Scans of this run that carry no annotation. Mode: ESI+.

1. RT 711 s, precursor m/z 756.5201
strong (>30%): 184.073
medium (5-30%): 756.516
weak (<5%): 146.983 157.122 233.177 309.279

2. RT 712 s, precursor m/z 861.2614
strong (>30%): 861.261
medium (5-30%): 859.258 859.589
weak (<5%): 117.091 157.103 175.132 186.124 215.145 380.247 389.251 409.264 438.287 467.310 496.325 525.348 554.371 786.537 858.929

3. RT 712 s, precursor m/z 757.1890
strong (>30%): 184.073 757.190
weak (<5%): 117.090 185.079

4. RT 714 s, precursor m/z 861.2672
strong (>30%): 861.261
medium (5-30%): 858.919 859.584
weak (<5%): 117.091 175.130 186.125 215.147 380.245 389.250 409.271 447.294 496.332 525.352 554.368 679.465 816.060 858.583 859.250

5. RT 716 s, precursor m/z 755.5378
strong (>30%): 184.074
medium (5-30%): 117.092 157.120 233.174 309.280 751.846 752.181 752.521 753.765
weak (<5%): 99.081 115.077 146.979 215.143 313.196 380.252 545.366 697.491 754.022

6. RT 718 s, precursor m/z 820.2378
strong (>30%): 309.280 519.438 603.534 816.537 816.802
medium (5-30%): 117.091 157.120 175.131 186.121 265.256 339.290 519.383 520.446 816.300 817.032 817.302 817.553 818.573

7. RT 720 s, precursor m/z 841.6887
strong (>30%): 841.691
medium (5-30%): 559.433 838.306 838.567 838.810
weak (<5%): 239.161 537.454 560.437 603.536 625.515 820.221 838.062 838.912 839.061 839.241 839.565 839.664 839.898

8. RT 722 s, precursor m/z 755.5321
strong (>30%): 184.074
medium (5-30%): 146.982 175.133 186.126 309.280 380.245 751.845 752.180 752.518 752.842
weak (<5%): 117.093 371.239 429.287 499.316 751.503 753.495

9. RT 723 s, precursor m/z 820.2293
strong (>30%): 519.441 603.534 816.545 820.231
medium (5-30%): 117.091 157.118 186.123 309.280 339.287 520.444 521.445 537.456 604.540 816.218 816.293 816.802 817.058 818.580

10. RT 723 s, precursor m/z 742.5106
strong (>30%): 599.504 742.515
medium (5-30%): 117.090 157.122 175.129 215.147 309.279 313.197 313.702 380.246 429.285 445.277 487.324 600.511 724.989 739.010 739.251 739.487

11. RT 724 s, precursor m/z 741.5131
strong (>30%): 599.505 600.505 737.985 741.505
medium (5-30%): 95.085 117.092 175.135 186.129 233.169 263.243 309.280 389.254 409.265 438.290 601.504 738.180 738.503 738.739

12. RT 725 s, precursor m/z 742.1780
strong (>30%): 599.505 742.178
medium (5-30%): 117.091 133.084 175.124 233.173 309.275 313.199 351.222 380.250 438.287 447.299 487.319 600.508 601.510 738.508 738.745 739.489

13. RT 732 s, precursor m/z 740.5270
strong (>30%): 309.276 599.503 600.505 736.812 737.177 737.498 738.001 738.241 738.493
medium (5-30%): 117.091 120.969 157.124 175.131 461.215 575.497 676.589 737.000 737.829

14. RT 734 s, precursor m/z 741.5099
strong (>30%): 599.504 741.508
medium (5-30%): 99.081 175.134 233.183 309.277 389.252 409.263 461.203 463.222 737.835 737.996 738.172 738.246 738.489 738.750 739.263 739.430

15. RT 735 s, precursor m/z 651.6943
strong (>30%): 651.693
medium (5-30%): 649.444
weak (<5%): 175.136 309.281 525.346 648.448

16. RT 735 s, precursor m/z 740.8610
strong (>30%): 233.175 309.279 599.500 737.165 737.507 737.837 738.500 738.750 738.993
medium (5-30%): 117.092 157.125 313.199 461.200 600.500 737.744 738.179 738.251 739.252

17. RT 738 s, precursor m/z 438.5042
strong (>30%): 438.504
weak (<5%): 436.493

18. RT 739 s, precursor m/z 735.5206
strong (>30%): 184.073 732.514 732.841 733.181 733.507 733.842
medium (5-30%): 157.107 164.010 309.281 371.241 389.253 447.285 573.497 599.501 621.476 676.584 677.582 693.452

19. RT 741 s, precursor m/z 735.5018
strong (>30%): 184.073 732.842 733.507 733.837 735.497
medium (5-30%): 157.124 164.008 233.176 244.168 309.279 313.200 371.233 389.251 595.466 599.501 732.170 732.516 733.175

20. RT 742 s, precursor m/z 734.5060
strong (>30%): 184.072 731.500 732.173 732.512 732.844
medium (5-30%): 101.060 164.008 186.125 331.211 371.246 389.254 447.295 595.473 599.506 621.428 731.848 731.995 734.504

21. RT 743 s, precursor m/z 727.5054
strong (>30%): 724.493 724.744 724.811 724.993 725.145 725.243 725.486 727.502
medium (5-30%): 117.092 157.122 175.135 309.283 604.533 685.436 709.808 725.066 725.740 725.813

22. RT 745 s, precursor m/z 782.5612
strong (>30%): 146.983 184.074 599.501 723.491 782.563
medium (5-30%): 86.095 577.520 578.521 600.508 724.499 739.422 757.191 779.280 779.528 780.202 780.547 780.872
weak (<5%): 313.198

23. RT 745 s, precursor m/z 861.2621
strong (>30%): 861.261
medium (5-30%): 117.090 323.293 858.578 858.925 859.256 859.596
weak (<5%): 101.060 115.076 157.121 186.125 389.254 409.265 525.349 554.373 722.633 757.520 816.550

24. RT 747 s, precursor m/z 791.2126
strong (>30%): 791.214
medium (5-30%): 117.092 175.133 184.073 309.280 720.612 721.615 788.602 789.533
weak (<5%): 187.041 233.173 291.217 380.241 447.294 487.322 586.707 787.533 787.582

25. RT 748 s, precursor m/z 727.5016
strong (>30%): 724.491 724.740 724.814 724.992 725.145 725.244 725.485 725.814 727.502
medium (5-30%): 157.123 309.285 438.286 626.522 709.482 724.252 725.076 725.748
weak (<5%): 117.088

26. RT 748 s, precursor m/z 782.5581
strong (>30%): 146.982 184.074 577.520 599.502 723.495 780.874 782.563
medium (5-30%): 86.098 185.077 578.522 600.509 724.500 725.505 739.433 779.534 779.744 780.198 780.543

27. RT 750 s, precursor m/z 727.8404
strong (>30%): 724.488 724.740 724.815 724.994 725.151 725.245 725.486 725.815 727.838
medium (5-30%): 117.091 157.123 175.133 309.275 685.430 724.236 725.740 726.000 726.147

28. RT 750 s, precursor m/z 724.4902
strong (>30%): 722.490 724.486
medium (5-30%): 120.966 601.518 602.519 603.535 623.504 624.504 625.511 720.988 721.479 721.884 722.161 722.261 722.688 722.830 722.870 722.984

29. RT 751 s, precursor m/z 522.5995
strong (>30%): 522.598
medium (5-30%): 520.583

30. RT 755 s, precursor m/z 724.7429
strong (>30%): 724.741
medium (5-30%): 117.092 120.965 186.125 409.265 447.291 601.510 603.539 623.506 624.507 625.512 721.481 722.083 722.274 722.495 722.826 723.164 723.230

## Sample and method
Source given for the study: food metagenome
Instrument: maXis
This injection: material: orange juice; method: dilution 1x
Title: GFOP - subsets - Qemistree
Keywords: food, global foodomics
MassIVE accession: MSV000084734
